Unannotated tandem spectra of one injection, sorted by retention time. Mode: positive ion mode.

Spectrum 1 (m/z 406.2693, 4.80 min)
[111.0840, 10%] | [124.0722, 10%] | [131.0894, 9%] | [138.0565, 10%] | [163.1109, 13%] | [165.1481, 12%] | [168.9679, 10%] | [180.1327, 21%] | [180.9704, 11%] | [181.1418, 9%] | [208.1662, 20%] | [250.1874, 23%] | [263.0486, 9%] | [301.2158, 9%] | [320.2283, 10%] | [336.1885, 20%] | [362.2809, 50%] | [406.2709, 100%]

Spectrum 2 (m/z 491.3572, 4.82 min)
[208.9634, 20%] | [217.1551, 17%] | [223.1643, 16%] | [246.1192, 16%] | [246.8722, 23%] | [267.1541, 16%] | [309.1319, 18%] | [327.9160, 19%] | [329.1786, 17%] | [338.0371, 26%] | [356.1744, 17%] | [382.9438, 20%] | [413.1672, 20%] | [431.2659, 22%] | [474.3444, 16%] | [476.2188, 19%] | [489.2637, 18%] | [491.3629, 100%]

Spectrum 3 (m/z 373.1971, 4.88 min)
[101.0640, 14%] | [105.0702, 12%] | [133.1000, 12%] | [136.9363, 14%] | [145.1056, 15%] | [154.0479, 24%] | [154.9326, 12%] | [180.9249, 14%] | [184.1002, 15%] | [223.0098, 12%] | [235.0869, 16%] | [265.0019, 12%] | [286.1287, 12%] | [310.9087, 12%] | [317.1546, 15%] | [328.2259, 100%] | [329.2297, 21%] | [354.3072, 12%]

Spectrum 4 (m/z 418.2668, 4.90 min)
[112.1113, 6%] | [131.0895, 6%] | [138.1266, 7%] | [170.0744, 6%] | [172.1231, 6%] | [178.9015, 6%] | [192.0338, 6%] | [193.0362, 6%] | [206.1522, 14%] | [207.1591, 6%] | [231.1707, 6%] | [238.1461, 9%] | [239.1445, 6%] | [248.1707, 10%] | [273.1140, 6%] | [400.2583, 14%] | [405.2607, 6%] | [418.2694, 100%]

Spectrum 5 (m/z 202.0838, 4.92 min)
[97.9887, 13%] | [101.9482, 12%] | [114.0421, 9%] | [114.9578, 11%] | [115.0541, 100%] | [116.0549, 12%] | [117.0606, 12%] | [118.0541, 12%] | [132.0679, 12%] | [133.0679, 10%] | [138.9348, 10%] | [140.0457, 12%] | [142.0650, 45%] | [143.0691, 13%] | [145.0864, 12%] | [158.9692, 10%] | [170.0602, 34%] | [171.0607, 18%]

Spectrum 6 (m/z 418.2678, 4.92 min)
[135.1213, 14%] | [139.1108, 17%] | [147.0757, 14%] | [163.1237, 18%] | [177.0881, 17%] | [178.1145, 16%] | [206.1528, 25%] | [207.1551, 15%] | [208.1646, 17%] | [210.8870, 17%] | [230.1582, 15%] | [248.1719, 16%] | [326.1960, 14%] | [328.1961, 15%] | [354.2057, 15%] | [378.2540, 16%] | [382.1580, 15%] | [418.2706, 100%]

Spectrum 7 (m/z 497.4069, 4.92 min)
[140.0772, 24%] | [198.0091, 22%] | [227.9618, 20%] | [250.1762, 18%] | [297.0441, 19%] | [300.1220, 19%] | [339.1287, 23%] | [343.3935, 20%] | [365.1968, 19%] | [372.1593, 20%] | [399.2574, 22%] | [405.1726, 18%] | [421.2122, 25%] | [439.2550, 21%] | [476.1151, 19%] | [494.2896, 19%] | [495.3831, 18%] | [497.4075, 100%]

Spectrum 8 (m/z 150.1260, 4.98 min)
[90.9778, 5%] | [92.0553, 5%] | [93.0586, 6%] | [94.0711, 5%] | [102.0468, 5%] | [105.0552, 5%] | [106.0654, 13%] | [115.0540, 5%] | [120.0804, 35%] | [121.0846, 5%] | [124.0746, 6%] | [132.0804, 6%] | [134.0960, 64%] | [135.1030, 100%] | [136.1056, 25%] | [137.1113, 5%] | [148.1082, 6%] | [150.1258, 19%]

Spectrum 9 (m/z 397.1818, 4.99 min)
[107.9664, 7%] | [117.0780, 8%] | [120.0816, 7%] | [128.0338, 8%] | [153.0780, 7%] | [164.9515, 15%] | [168.0769, 8%] | [205.0325, 9%] | [228.0222, 8%] | [248.9126, 7%] | [275.1441, 9%] | [297.0307, 9%] | [311.1444, 20%] | [327.1604, 7%] | [327.1891, 8%] | [348.1864, 7%] | [357.6679, 7%] | [397.1835, 100%]

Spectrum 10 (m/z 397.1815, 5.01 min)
[160.1254, 7%] | [172.9412, 7%] | [189.1323, 10%] | [189.1651, 8%] | [194.9320, 11%] | [222.1842, 8%] | [235.9909, 8%] | [252.0682, 7%] | [254.9200, 10%] | [259.9107, 11%] | [277.1145, 11%] | [283.0464, 8%] | [285.1934, 6%] | [292.1828, 10%] | [311.1440, 16%] | [357.1667, 10%] | [367.2874, 8%] | [397.1830, 100%]

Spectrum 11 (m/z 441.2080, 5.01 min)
[105.0701, 7%] | [153.0826, 7%] | [168.0455, 8%] | [169.0842, 8%] | [195.0320, 10%] | [222.9859, 7%] | [232.0482, 9%] | [267.1638, 9%] | [296.0983, 7%] | [302.2457, 8%] | [309.1003, 9%] | [385.8976, 7%] | [387.3847, 12%] | [412.1726, 11%] | [417.1980, 10%] | [438.1748, 7%] | [438.2060, 8%] | [441.2071, 100%]

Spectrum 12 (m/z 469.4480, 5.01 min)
[133.0999, 21%] | [169.0143, 18%] | [188.9353, 27%] | [201.1550, 18%] | [234.0352, 19%] | [253.1531, 16%] | [265.9031, 19%] | [267.1080, 16%] | [276.1381, 17%] | [300.9013, 17%] | [324.3244, 48%] | [370.3246, 44%] | [393.3444, 16%] | [393.3853, 17%] | [399.2119, 20%] | [426.4089, 43%] | [427.4136, 21%] | [469.4466, 100%]

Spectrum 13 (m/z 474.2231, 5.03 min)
[117.0692, 8%] | [121.0713, 9%] | [129.0694, 10%] | [143.0584, 11%] | [143.1179, 10%] | [155.0020, 9%] | [156.0641, 28%] | [178.0852, 9%] | [178.1277, 10%] | [184.0603, 10%] | [191.1115, 19%] | [218.1124, 8%] | [246.1458, 15%] | [292.1526, 100%] | [293.1565, 19%] | [293.9343, 9%] | [426.2675, 9%] | [470.1928, 9%]

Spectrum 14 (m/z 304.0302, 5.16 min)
[118.0640, 78%] | [130.0730, 75%] | [135.0219, 93%] | [138.0986, 100%] | [139.1179, 74%] | [142.0699, 81%] | [149.0566, 96%] | [156.0867, 74%] | [168.0225, 90%] | [169.0172, 80%] | [183.1160, 78%] | [185.0575, 72%] | [185.0845, 72%] | [209.1709, 74%] | [218.1713, 80%] | [219.1395, 94%] | [257.0059, 90%] | [287.1903, 91%]

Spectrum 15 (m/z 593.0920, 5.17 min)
[205.0194, 11%] | [206.0363, 9%] | [223.0266, 13%] | [224.0331, 6%] | [233.0072, 6%] | [247.0368, 8%] | [261.1570, 5%] | [312.2187, 6%] | [341.0330, 6%] | [341.0901, 7%] | [349.0654, 8%] | [367.0731, 100%] | [368.0725, 15%] | [369.0809, 8%] | [492.9093, 6%] | [505.2827, 5%] | [511.9524, 6%] | [593.0921, 6%]

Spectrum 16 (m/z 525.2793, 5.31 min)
[129.0991, 14%] | [141.0142, 10%] | [189.0591, 10%] | [192.1805, 12%] | [201.0823, 14%] | [202.1222, 11%] | [211.1100, 13%] | [250.8887, 12%] | [281.1354, 15%] | [305.9116, 11%] | [377.6668, 14%] | [428.8406, 11%] | [460.1627, 11%] | [463.2460, 11%] | [465.2539, 47%] | [466.2724, 19%] | [501.2352, 11%] | [525.2852, 100%]

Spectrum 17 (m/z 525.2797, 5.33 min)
[100.1162, 8%] | [152.1147, 7%] | [159.0751, 7%] | [184.9091, 9%] | [201.0882, 7%] | [234.0149, 7%] | [253.1543, 14%] | [263.1691, 7%] | [292.1501, 7%] | [330.1701, 9%] | [350.8885, 7%] | [373.1478, 7%] | [391.1757, 7%] | [409.8705, 8%] | [465.2595, 33%] | [466.2662, 11%] | [504.2031, 7%] | [525.2841, 100%]

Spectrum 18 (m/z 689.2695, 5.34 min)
[93.0741, 18%] | [158.9572, 16%] | [161.0213, 15%] | [189.0592, 19%] | [234.1215, 17%] | [256.9588, 16%] | [263.1432, 18%] | [274.1717, 18%] | [317.1627, 16%] | [328.9129, 16%] | [351.1271, 16%] | [390.1589, 16%] | [402.2349, 17%] | [447.2467, 16%] | [467.9401, 20%] | [538.3688, 18%] | [593.7668, 16%] | [689.2704, 100%]

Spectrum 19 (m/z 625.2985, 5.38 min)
[171.0517, 10%] | [203.1387, 9%] | [213.0659, 11%] | [225.1609, 11%] | [226.9532, 11%] | [292.8877, 10%] | [344.1757, 9%] | [383.2129, 9%] | [399.2494, 12%] | [405.8258, 10%] | [421.8577, 11%] | [423.2773, 11%] | [462.7352, 10%] | [519.0518, 9%] | [540.2213, 11%] | [555.2974, 10%] | [565.2727, 25%] | [625.2972, 100%]

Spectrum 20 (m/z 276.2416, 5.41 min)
[122.0172, 14%] | [134.1009, 18%] | [146.0399, 16%] | [149.1151, 15%] | [169.1002, 15%] | [178.1599, 14%] | [190.1287, 44%] | [194.9158, 13%] | [204.1431, 31%] | [213.9474, 14%] | [228.0372, 19%] | [232.2036, 15%] | [234.2233, 15%] | [241.0973, 17%] | [259.2124, 13%] | [260.0654, 13%] | [264.0475, 13%] | [276.2430, 100%]

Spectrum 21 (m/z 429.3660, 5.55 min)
[116.0359, 14%] | [116.0710, 100%] | [136.1180, 15%] | [158.0802, 52%] | [159.0860, 19%] | [192.8816, 16%] | [223.1647, 16%] | [224.9909, 15%] | [228.8613, 16%] | [239.2413, 15%] | [306.2761, 15%] | [308.2863, 17%] | [352.2803, 39%] | [353.2838, 21%] | [370.2983, 41%] | [411.3618, 18%] | [427.2506, 21%] | [429.3689, 89%]

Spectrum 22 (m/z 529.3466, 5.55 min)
[151.1130, 21%] | [191.1112, 18%] | [210.1220, 16%] | [247.2418, 17%] | [314.1284, 17%] | [323.0909, 16%] | [337.2332, 20%] | [365.0184, 22%] | [367.0670, 19%] | [371.7105, 16%] | [393.1748, 19%] | [402.2419, 18%] | [405.1490, 17%] | [484.3584, 18%] | [509.3181, 22%] | [510.3192, 21%] | [527.3334, 100%] | [529.3530, 100%]

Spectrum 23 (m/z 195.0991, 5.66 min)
[93.0336, 13%] | [95.0482, 28%] | [95.0717, 17%] | [97.9633, 5%] | [113.9446, 13%] | [116.9338, 16%] | [121.0282, 100%] | [122.0309, 27%] | [139.0406, 7%] | [140.0421, 13%] | [147.1242, 13%] | [149.0558, 28%] | [150.0645, 14%] | [153.0707, 5%] | [167.0799, 9%]

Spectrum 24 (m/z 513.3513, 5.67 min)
[157.0507, 5%] | [163.0909, 5%] | [167.0876, 4%] | [246.0511, 5%] | [317.1021, 4%] | [345.2371, 27%] | [346.2450, 15%] | [347.2422, 8%] | [373.2375, 11%] | [374.2387, 6%] | [412.0647, 5%] | [429.2962, 15%] | [429.3762, 6%] | [430.2893, 8%] | [493.3219, 5%] | [495.3440, 5%] | [511.3508, 7%] | [513.3547, 100%]

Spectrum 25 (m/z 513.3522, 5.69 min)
[107.9643, 16%] | [121.1021, 16%] | [171.0233, 15%] | [197.0806, 14%] | [204.0704, 16%] | [260.2066, 14%] | [263.1265, 16%] | [299.0406, 14%] | [339.1767, 14%] | [345.2367, 73%] | [359.9071, 16%] | [373.2278, 14%] | [374.2319, 23%] | [419.2054, 17%] | [441.2013, 16%] | [454.3870, 16%] | [498.3648, 18%] | [513.3580, 100%]

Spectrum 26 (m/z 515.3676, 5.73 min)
[95.0851, 10%] | [140.1101, 8%] | [176.1252, 9%] | [214.0459, 9%] | [232.9223, 9%] | [267.0794, 8%] | [298.2079, 8%] | [299.0987, 10%] | [306.1649, 9%] | [324.9030, 9%] | [359.8046, 9%] | [402.2253, 10%] | [454.2548, 8%] | [455.2224, 9%] | [473.3006, 8%] | [505.0551, 9%] | [513.3560, 100%] | [515.3730, 94%]

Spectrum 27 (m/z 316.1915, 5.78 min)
[95.0876, 17%] | [99.0282, 18%] | [107.0816, 16%] | [113.0446, 15%] | [115.0588, 27%] | [119.0223, 15%] | [119.0853, 16%] | [121.1027, 16%] | [127.0569, 48%] | [135.1145, 16%] | [141.0808, 17%] | [169.1038, 100%] | [170.1053, 16%] | [171.1099, 16%] | [187.1147, 27%] | [197.1290, 18%] | [236.0291, 16%] | [266.9379, 16%]

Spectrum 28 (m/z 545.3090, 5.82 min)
[137.0591, 69%] | [147.1154, 11%] | [149.0946, 17%] | [163.0720, 18%] | [173.1303, 12%] | [175.0757, 21%] | [189.0890, 20%] | [203.1056, 100%] | [203.1390, 11%] | [204.1085, 18%] | [205.1214, 11%] | [243.1393, 11%] | [253.1929, 25%] | [255.1408, 12%] | [257.1545, 11%] | [271.2042, 30%] | [389.2483, 21%] | [407.2590, 14%]

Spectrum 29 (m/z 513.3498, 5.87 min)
[104.1092, 37%] | [133.1073, 34%] | [159.1126, 26%] | [161.1323, 26%] | [181.9468, 25%] | [185.0118, 37%] | [223.1294, 26%] | [231.2161, 31%] | [257.2171, 28%] | [275.1610, 31%] | [279.0571, 26%] | [308.2832, 28%] | [344.2320, 39%] | [365.1977, 29%] | [394.2358, 29%] | [479.3526, 31%] | [511.3381, 100%] | [511.3793, 42%]

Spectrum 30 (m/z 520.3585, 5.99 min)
[113.0984, 13%] | [118.0748, 14%] | [132.9876, 14%] | [166.0933, 18%] | [184.0706, 14%] | [209.0500, 16%] | [238.1608, 15%] | [318.9579, 14%] | [324.1683, 13%] | [337.2914, 16%] | [338.1802, 16%] | [341.9163, 14%] | [377.0822, 14%] | [399.1780, 17%] | [429.1076, 18%] | [431.2717, 16%] | [518.2845, 16%] | [520.3599, 100%]

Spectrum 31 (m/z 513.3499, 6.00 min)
[159.0345, 4%] | [226.9593, 5%] | [238.8954, 5%] | [306.9561, 5%] | [323.1264, 4%] | [327.1853, 4%] | [327.2285, 4%] | [328.2330, 5%] | [345.1587, 4%] | [349.1858, 4%] | [358.2512, 5%] | [402.8126, 4%] | [427.2767, 8%] | [428.2382, 5%] | [453.2632, 4%] | [489.1748, 4%] | [498.3777, 4%] | [513.3552, 100%]

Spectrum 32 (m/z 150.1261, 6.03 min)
[94.0613, 2%] | [94.0826, 3%] | [95.0715, 3%] | [106.0673, 6%] | [107.0744, 4%] | [108.0780, 3%] | [108.0924, 2%] | [117.0563, 2%] | [118.0640, 3%] | [120.0815, 14%] | [121.0872, 5%] | [122.0934, 3%] | [123.1010, 2%] | [134.0961, 50%] | [135.1032, 100%] | [136.1057, 11%] | [148.1129, 4%] | [150.1258, 24%]

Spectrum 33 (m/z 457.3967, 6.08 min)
[107.0847, 14%] | [112.0869, 16%] | [116.0734, 100%] | [119.0825, 15%] | [158.0809, 21%] | [159.0872, 14%] | [189.1654, 15%] | [192.1138, 14%] | [268.9955, 14%] | [331.2658, 16%] | [335.8565, 14%] | [354.8690, 17%] | [359.2049, 14%] | [377.3180, 17%] | [380.3102, 50%] | [398.3250, 45%] | [399.3374, 18%] | [457.4034, 47%]

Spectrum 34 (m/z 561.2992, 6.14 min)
[104.1056, 18%] | [162.0125, 21%] | [163.1468, 16%] | [217.0852, 16%] | [231.0827, 23%] | [235.0629, 15%] | [300.0603, 17%] | [327.2144, 15%] | [332.9091, 17%] | [356.9081, 23%] | [373.1740, 15%] | [391.2694, 15%] | [454.9006, 16%] | [505.1721, 15%] | [521.2813, 15%] | [527.2029, 37%] | [545.3958, 15%] | [561.3026, 100%]

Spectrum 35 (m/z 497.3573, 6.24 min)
[124.9407, 11%] | [129.0719, 12%] | [158.9594, 11%] | [179.0936, 13%] | [184.0713, 28%] | [191.1031, 17%] | [226.9519, 13%] | [260.1796, 12%] | [329.2430, 75%] | [330.2499, 17%] | [331.2591, 11%] | [363.1845, 18%] | [398.2011, 10%] | [400.9301, 12%] | [444.1999, 12%] | [465.1539, 10%] | [495.3521, 16%] | [497.3625, 100%]

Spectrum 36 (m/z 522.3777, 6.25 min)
[144.0996, 12%] | [176.1204, 14%] | [229.0754, 12%] | [236.1489, 26%] | [237.1487, 12%] | [244.9878, 13%] | [271.2496, 15%] | [283.9688, 14%] | [295.1406, 13%] | [299.1579, 12%] | [332.2378, 12%] | [368.8769, 13%] | [460.2661, 18%] | [482.8664, 13%] | [520.1826, 13%] | [520.2747, 18%] | [520.3641, 13%] | [522.3805, 100%]

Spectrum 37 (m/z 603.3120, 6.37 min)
[216.9239, 62%] | [219.1190, 65%] | [235.1391, 66%] | [236.1656, 98%] | [262.9274, 100%] | [347.1844, 65%] | [394.1799, 72%] | [418.2288, 66%] | [419.2339, 78%] | [420.2206, 71%] | [421.2983, 65%] | [439.7351, 71%] | [453.2295, 58%] | [525.3473, 59%] | [535.3334, 62%] | [535.8768, 72%] | [545.2654, 76%] | [601.2932, 64%]

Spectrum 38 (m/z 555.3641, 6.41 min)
[104.1038, 4%] | [106.0540, 4%] | [108.9468, 4%] | [133.1026, 4%] | [171.1198, 4%] | [192.0894, 6%] | [249.1438, 6%] | [255.2101, 4%] | [313.2681, 4%] | [357.1454, 4%] | [435.3107, 5%] | [442.1346, 4%] | [495.3428, 13%] | [496.3499, 5%] | [518.1060, 5%] | [552.3993, 4%] | [553.4186, 4%] | [555.3676, 100%]

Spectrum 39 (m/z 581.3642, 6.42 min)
[104.1099, 10%] | [149.0934, 12%] | [175.1499, 11%] | [207.0611, 10%] | [230.9922, 11%] | [249.0040, 15%] | [270.1593, 11%] | [333.2072, 11%] | [357.1491, 17%] | [367.2086, 10%] | [368.9115, 10%] | [375.1994, 10%] | [409.1010, 12%] | [410.8942, 11%] | [440.3537, 10%] | [483.0940, 10%] | [510.8607, 11%] | [581.3679, 100%]

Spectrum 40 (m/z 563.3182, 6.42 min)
[104.1084, 11%] | [132.0966, 9%] | [134.0964, 8%] | [145.0940, 7%] | [226.9431, 9%] | [233.1843, 10%] | [240.1587, 11%] | [278.9008, 8%] | [301.1683, 7%] | [331.0999, 9%] | [354.2102, 8%] | [357.1414, 7%] | [357.2469, 8%] | [365.7455, 7%] | [451.2241, 8%] | [498.2055, 8%] | [509.2112, 9%] | [563.3193, 100%]

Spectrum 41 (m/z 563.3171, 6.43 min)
[104.1067, 17%] | [115.0368, 10%] | [132.1032, 9%] | [192.0697, 8%] | [223.0962, 9%] | [245.9759, 8%] | [263.1198, 9%] | [280.0547, 11%] | [311.8642, 9%] | [328.1796, 9%] | [340.2916, 8%] | [358.1458, 8%] | [389.2050, 8%] | [438.2379, 8%] | [446.6942, 9%] | [464.5310, 9%] | [535.1396, 12%] | [563.3204, 100%]

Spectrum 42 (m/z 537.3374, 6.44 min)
[128.9519, 12%] | [133.1024, 12%] | [148.9327, 11%] | [169.0845, 13%] | [212.1229, 13%] | [234.0782, 11%] | [262.9241, 13%] | [264.1604, 12%] | [267.1284, 11%] | [267.2422, 11%] | [336.9005, 13%] | [345.0995, 12%] | [358.2550, 14%] | [389.1696, 11%] | [471.2898, 11%] | [483.1630, 11%] | [508.2899, 13%] | [537.3397, 100%]

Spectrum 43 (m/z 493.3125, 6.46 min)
[98.9704, 15%] | [131.0806, 16%] | [133.9857, 15%] | [137.0508, 20%] | [173.1249, 15%] | [186.0825, 18%] | [192.0728, 15%] | [200.9496, 14%] | [263.0847, 15%] | [279.1998, 16%] | [332.9128, 17%] | [337.1640, 15%] | [373.1665, 15%] | [393.1733, 15%] | [404.1364, 15%] | [439.1931, 16%] | [491.2439, 18%] | [493.3172, 100%]

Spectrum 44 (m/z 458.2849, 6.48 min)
[116.0738, 7%] | [123.0461, 9%] | [137.0625, 9%] | [142.0655, 8%] | [177.9848, 7%] | [188.0677, 24%] | [209.0303, 8%] | [215.0202, 8%] | [251.1998, 8%] | [258.0732, 9%] | [274.8904, 7%] | [279.1003, 8%] | [294.2183, 7%] | [311.2169, 60%] | [312.2179, 25%] | [319.6698, 8%] | [440.2757, 7%] | [458.2852, 100%]

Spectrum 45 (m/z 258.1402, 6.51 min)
[123.9704, 14%] | [147.0082, 16%] | [176.0382, 36%] | [177.0220, 16%] | [178.0525, 55%] | [180.0695, 14%] | [183.9905, 18%] | [192.0367, 20%] | [202.0503, 17%] | [203.0379, 17%] | [203.0555, 14%] | [204.0324, 78%] | [205.0368, 19%] | [220.0627, 29%] | [222.0420, 100%] | [240.0541, 30%] | [244.1783, 17%] | [249.1607, 14%]

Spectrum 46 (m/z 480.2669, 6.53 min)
[126.0196, 16%] | [208.0701, 14%] | [210.0490, 51%] | [228.0641, 18%] | [233.2751, 17%] | [246.0710, 15%] | [252.0586, 57%] | [305.0276, 16%] | [321.2154, 19%] | [354.0111, 15%] | [366.2589, 21%] | [393.3189, 18%] | [401.1608, 16%] | [430.2505, 17%] | [460.3882, 16%] | [462.2633, 29%] | [478.2746, 21%] | [480.2670, 100%]

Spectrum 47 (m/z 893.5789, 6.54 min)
[135.0011, 14%] | [158.9610, 29%] | [162.1543, 23%] | [243.9420, 19%] | [281.1349, 16%] | [296.8625, 17%] | [385.1832, 18%] | [421.2196, 18%] | [425.8940, 18%] | [448.8126, 17%] | [458.2859, 100%] | [459.3011, 26%] | [481.2970, 14%] | [528.3340, 14%] | [528.9930, 19%] | [691.2271, 17%] | [715.0638, 19%] | [732.8038, 15%]

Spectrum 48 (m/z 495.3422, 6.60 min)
[104.1045, 9%] | [124.9954, 7%] | [191.1035, 7%] | [237.1459, 8%] | [243.1317, 7%] | [255.1681, 7%] | [327.2307, 50%] | [328.2340, 8%] | [329.2424, 14%] | [345.2423, 9%] | [347.2481, 7%] | [355.2221, 24%] | [356.2234, 9%] | [409.2973, 9%] | [411.2882, 28%] | [412.2907, 9%] | [455.3251, 10%] | [495.3447, 100%]

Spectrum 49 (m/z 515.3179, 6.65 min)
[107.9623, 15%] | [109.9690, 12%] | [164.9873, 11%] | [186.9114, 11%] | [318.2193, 15%] | [327.2319, 12%] | [334.8864, 13%] | [341.2177, 11%] | [342.1779, 13%] | [373.1663, 11%] | [453.2956, 27%] | [453.4288, 13%] | [454.3047, 14%] | [459.2889, 18%] | [471.2686, 11%] | [471.3162, 13%] | [513.3192, 19%] | [515.3235, 100%]

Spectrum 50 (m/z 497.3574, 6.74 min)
[112.0553, 10%] | [175.1074, 11%] | [176.1201, 17%] | [184.0706, 14%] | [185.1333, 11%] | [209.0097, 18%] | [236.1463, 11%] | [259.1608, 11%] | [292.8980, 13%] | [311.0668, 11%] | [327.2313, 37%] | [355.2177, 14%] | [366.1407, 11%] | [406.2751, 12%] | [411.2839, 13%] | [495.1972, 10%] | [495.3424, 27%] | [497.3583, 100%]

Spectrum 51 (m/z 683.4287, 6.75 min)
[189.1654, 21%] | [219.1130, 18%] | [235.1512, 16%] | [293.1577, 17%] | [309.1043, 16%] | [316.1384, 17%] | [319.1925, 17%] | [373.2505, 19%] | [413.2593, 18%] | [415.2408, 21%] | [415.7527, 17%] | [416.1424, 19%] | [521.2535, 17%] | [563.1998, 18%] | [601.2763, 17%] | [602.4529, 23%] | [681.4769, 16%] | [683.4297, 100%]

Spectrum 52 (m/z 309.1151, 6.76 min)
[97.9674, 44%] | [105.0024, 64%] | [119.0136, 37%] | [129.0710, 72%] | [137.0256, 37%] | [141.0693, 100%] | [143.0841, 50%] | [147.1192, 35%] | [155.0838, 55%] | [169.0989, 79%] | [173.0265, 38%] | [179.0007, 48%] | [181.0291, 50%] | [181.0562, 35%] | [199.0432, 53%] | [241.0504, 37%] | [253.0894, 52%] | [309.1181, 39%]

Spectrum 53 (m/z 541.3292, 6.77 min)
[105.0675, 45%] | [117.0712, 100%] | [121.0677, 32%] | [131.0865, 57%] | [141.0684, 71%] | [143.0853, 50%] | [159.0833, 35%] | [169.0994, 32%] | [171.1127, 37%] | [229.1601, 36%] | [245.1276, 33%] | [270.3130, 99%] | [271.1682, 57%] | [271.3147, 32%] | [274.1379, 32%] | [301.1596, 31%] | [327.1784, 36%] | [383.2676, 37%]

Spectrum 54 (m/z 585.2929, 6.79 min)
[158.1023, 4%] | [161.0917, 4%] | [190.0919, 4%] | [309.1138, 5%] | [313.1151, 11%] | [314.1184, 6%] | [315.1321, 100%] | [316.1373, 21%] | [332.1396, 4%] | [333.1487, 4%] | [341.2544, 4%] | [355.0717, 4%] | [367.8491, 4%] | [402.1541, 4%] | [473.1368, 4%] | [497.2635, 4%] | [582.3373, 4%] | [583.4296, 4%]

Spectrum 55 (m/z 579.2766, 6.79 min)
[143.0776, 8%] | [145.0722, 7%] | [209.1138, 7%] | [270.3121, 6%] | [309.1170, 100%] | [310.1181, 16%] | [311.1223, 7%] | [312.1421, 7%] | [313.1085, 13%] | [313.1320, 9%] | [315.1321, 7%] | [327.1266, 42%] | [328.1258, 11%] | [329.1586, 14%] | [347.1770, 6%] | [377.1008, 9%] | [437.3388, 7%] | [507.3216, 7%]

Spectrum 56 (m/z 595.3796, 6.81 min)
[107.9708, 18%] | [111.1201, 15%] | [190.9934, 12%] | [197.1091, 13%] | [231.1196, 11%] | [237.2196, 10%] | [316.1253, 10%] | [317.1062, 15%] | [319.1544, 11%] | [333.0987, 13%] | [401.2258, 10%] | [490.3127, 13%] | [494.3578, 10%] | [499.3040, 11%] | [511.3473, 10%] | [517.3730, 11%] | [526.2288, 10%] | [595.3858, 100%]

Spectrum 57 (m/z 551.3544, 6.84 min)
[158.0603, 14%] | [184.0721, 26%] | [185.0798, 13%] | [186.0830, 13%] | [223.1684, 19%] | [232.9295, 20%] | [270.3103, 15%] | [271.3191, 16%] | [289.1461, 13%] | [339.2694, 14%] | [350.8925, 18%] | [351.2170, 14%] | [370.8642, 17%] | [381.1487, 16%] | [458.1976, 14%] | [461.2358, 14%] | [508.3144, 14%] | [551.3559, 100%]

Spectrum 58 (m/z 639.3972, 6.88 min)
[149.0932, 8%] | [155.0592, 8%] | [166.9795, 9%] | [198.1074, 10%] | [287.1367, 8%] | [322.1866, 8%] | [325.1333, 8%] | [389.2407, 8%] | [392.2266, 8%] | [424.1874, 7%] | [467.2764, 12%] | [469.2618, 9%] | [470.2711, 8%] | [485.3057, 10%] | [503.0409, 8%] | [547.3360, 9%] | [548.3417, 10%] | [639.4030, 100%]

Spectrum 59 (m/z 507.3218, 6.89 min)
[107.9664, 15%] | [146.0687, 20%] | [194.9935, 15%] | [200.9523, 15%] | [287.1569, 15%] | [288.1763, 14%] | [291.1842, 15%] | [339.1511, 17%] | [373.2278, 16%] | [404.7806, 14%] | [423.7817, 17%] | [433.2737, 15%] | [434.2769, 15%] | [443.3049, 15%] | [445.2866, 15%] | [445.3538, 16%] | [487.3107, 14%] | [507.3273, 100%]

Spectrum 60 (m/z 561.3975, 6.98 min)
[132.0254, 20%] | [177.0033, 24%] | [196.0731, 19%] | [243.9325, 18%] | [288.9256, 16%] | [331.2114, 15%] | [334.8906, 16%] | [337.1342, 20%] | [364.8622, 14%] | [452.3186, 17%] | [471.3026, 15%] | [500.2967, 15%] | [500.3389, 21%] | [519.2741, 15%] | [525.3735, 20%] | [558.3900, 18%] | [559.3428, 15%] | [561.3984, 100%]

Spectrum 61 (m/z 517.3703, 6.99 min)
[147.1148, 11%] | [165.0669, 13%] | [207.0699, 11%] | [235.1245, 15%] | [253.1417, 12%] | [260.2040, 10%] | [310.2575, 10%] | [315.1298, 10%] | [319.0691, 13%] | [329.2884, 11%] | [333.2440, 13%] | [350.8960, 13%] | [354.2818, 12%] | [358.1808, 12%] | [381.1523, 12%] | [433.1505, 14%] | [449.1470, 16%] | [517.3717, 100%]

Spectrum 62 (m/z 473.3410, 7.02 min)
[90.9781, 9%] | [93.0704, 11%] | [107.0836, 8%] | [169.0283, 8%] | [192.1451, 10%] | [197.1317, 8%] | [231.0594, 8%] | [252.9046, 9%] | [295.1586, 8%] | [314.9520, 8%] | [319.2366, 10%] | [354.0538, 7%] | [365.8492, 8%] | [387.2461, 9%] | [404.2938, 8%] | [413.1939, 7%] | [423.2508, 10%] | [473.3478, 100%]

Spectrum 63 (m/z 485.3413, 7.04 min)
[155.0892, 9%] | [162.9387, 9%] | [185.0336, 11%] | [194.9411, 10%] | [200.9498, 12%] | [213.0520, 11%] | [214.9152, 10%] | [223.1770, 13%] | [351.2127, 14%] | [357.1079, 10%] | [405.1777, 11%] | [409.2460, 9%] | [421.2093, 12%] | [442.3105, 12%] | [462.8436, 10%] | [468.3016, 10%] | [482.3115, 11%] | [485.3427, 100%]

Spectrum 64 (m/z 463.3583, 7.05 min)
[97.0300, 83%] | [107.9645, 75%] | [115.0383, 84%] | [141.0521, 68%] | [164.0456, 100%] | [165.0131, 63%] | [173.0806, 63%] | [212.9416, 83%] | [247.1703, 77%] | [249.0795, 87%] | [260.1909, 79%] | [269.1855, 64%] | [284.8921, 73%] | [337.1717, 85%] | [361.2644, 84%] | [363.1924, 72%] | [416.1800, 64%] | [460.7992, 81%]

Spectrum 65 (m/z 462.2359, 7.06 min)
[117.0674, 16%] | [148.0093, 21%] | [149.1348, 18%] | [166.0579, 13%] | [171.0653, 18%] | [183.1165, 16%] | [194.9328, 14%] | [220.9410, 15%] | [235.1427, 15%] | [279.2050, 14%] | [291.1848, 14%] | [393.2213, 16%] | [415.1802, 19%] | [433.2746, 20%] | [434.2031, 35%] | [440.2288, 15%] | [443.1776, 14%] | [462.2390, 100%]

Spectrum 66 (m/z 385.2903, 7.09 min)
[132.0967, 16%] | [134.0941, 20%] | [171.1147, 16%] | [177.0277, 21%] | [177.0859, 21%] | [183.0303, 16%] | [194.0113, 17%] | [248.2040, 15%] | [263.0915, 19%] | [281.1476, 18%] | [282.3195, 13%] | [297.1753, 16%] | [299.1539, 29%] | [321.1056, 13%] | [360.0852, 16%] | [370.9787, 13%] | [375.7626, 16%] | [385.2916, 100%]

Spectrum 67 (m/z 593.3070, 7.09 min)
[95.0835, 11%] | [203.1025, 9%] | [262.8882, 9%] | [288.9273, 29%] | [289.1614, 9%] | [292.2350, 10%] | [299.8781, 10%] | [317.1663, 12%] | [327.2002, 9%] | [330.9118, 11%] | [345.2076, 10%] | [481.3025, 9%] | [489.2686, 9%] | [523.2424, 10%] | [528.2758, 10%] | [533.2936, 19%] | [591.3384, 10%] | [593.3087, 100%]

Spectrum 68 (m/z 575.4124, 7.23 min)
[135.0011, 10%] | [288.9099, 20%] | [299.2024, 10%] | [304.9235, 11%] | [305.1023, 10%] | [337.2260, 9%] | [355.8523, 10%] | [389.2445, 11%] | [417.3006, 10%] | [418.8062, 9%] | [425.1594, 10%] | [463.2154, 9%] | [473.8687, 9%] | [488.2645, 11%] | [535.2506, 11%] | [538.3400, 12%] | [555.4014, 11%] | [575.4116, 100%]

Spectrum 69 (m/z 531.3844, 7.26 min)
[137.1161, 10%] | [222.1138, 13%] | [235.1273, 10%] | [236.1507, 12%] | [247.1796, 10%] | [260.9072, 9%] | [262.9203, 12%] | [304.9099, 11%] | [324.8968, 12%] | [403.1770, 10%] | [413.1160, 10%] | [441.3398, 12%] | [446.1863, 11%] | [471.2692, 11%] | [471.3426, 10%] | [474.2897, 9%] | [495.3480, 32%] | [531.3872, 100%]

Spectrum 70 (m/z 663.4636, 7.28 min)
[255.0639, 16%] | [304.9203, 21%] | [309.2064, 14%] | [327.1391, 18%] | [329.2411, 15%] | [386.3291, 22%] | [419.2956, 14%] | [422.2513, 14%] | [441.1349, 14%] | [447.3010, 13%] | [450.1847, 17%] | [463.1260, 15%] | [516.8654, 17%] | [531.1107, 19%] | [549.0275, 17%] | [598.8107, 16%] | [660.4204, 15%] | [663.4636, 100%]

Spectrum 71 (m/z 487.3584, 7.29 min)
[107.9665, 16%] | [147.1219, 20%] | [160.0730, 14%] | [202.1363, 19%] | [215.0902, 17%] | [226.9523, 17%] | [231.0255, 16%] | [329.1400, 13%] | [364.1866, 19%] | [368.0977, 19%] | [396.8402, 15%] | [427.3540, 16%] | [438.1846, 15%] | [445.2787, 17%] | [448.1600, 18%] | [469.1200, 14%] | [485.3341, 14%] | [487.3633, 100%]

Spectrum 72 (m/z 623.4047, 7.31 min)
[105.0703, 15%] | [133.0978, 16%] | [200.9493, 18%] | [222.9357, 18%] | [226.9574, 19%] | [235.1329, 16%] | [238.9169, 17%] | [259.1288, 15%] | [308.9084, 15%] | [311.2213, 16%] | [335.2169, 16%] | [421.3185, 17%] | [525.2870, 18%] | [605.3956, 18%] | [606.2349, 21%] | [620.4394, 18%] | [621.4482, 24%] | [623.4050, 100%]

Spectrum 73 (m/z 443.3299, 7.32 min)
[111.0778, 13%] | [124.9383, 11%] | [135.1167, 11%] | [141.0115, 8%] | [168.9292, 12%] | [171.1376, 10%] | [173.0749, 9%] | [181.0803, 10%] | [212.0939, 10%] | [219.0717, 9%] | [239.0461, 12%] | [271.0033, 9%] | [330.0932, 10%] | [342.2291, 9%] | [397.2280, 12%] | [410.2521, 10%] | [441.2552, 9%] | [443.3328, 100%]

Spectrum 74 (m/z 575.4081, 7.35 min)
[126.8972, 12%] | [135.1194, 11%] | [159.1178, 25%] | [168.0746, 20%] | [226.8910, 13%] | [226.9510, 24%] | [289.1588, 11%] | [291.1440, 12%] | [293.2123, 12%] | [304.9029, 12%] | [345.0746, 11%] | [377.1877, 15%] | [461.1413, 15%] | [495.3431, 26%] | [497.2202, 14%] | [543.3257, 11%] | [573.3589, 12%] | [575.4120, 100%]

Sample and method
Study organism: Scleractinia
MS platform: maXis
Preparation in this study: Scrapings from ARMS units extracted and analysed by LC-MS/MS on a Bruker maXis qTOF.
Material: ARMS unit scrapings
Method: maXis qTOF LC-MS
Setting: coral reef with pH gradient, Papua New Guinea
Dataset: Papua New Guinea pH gradient ARMS
Tags: marine, coral, ARMS
Accession: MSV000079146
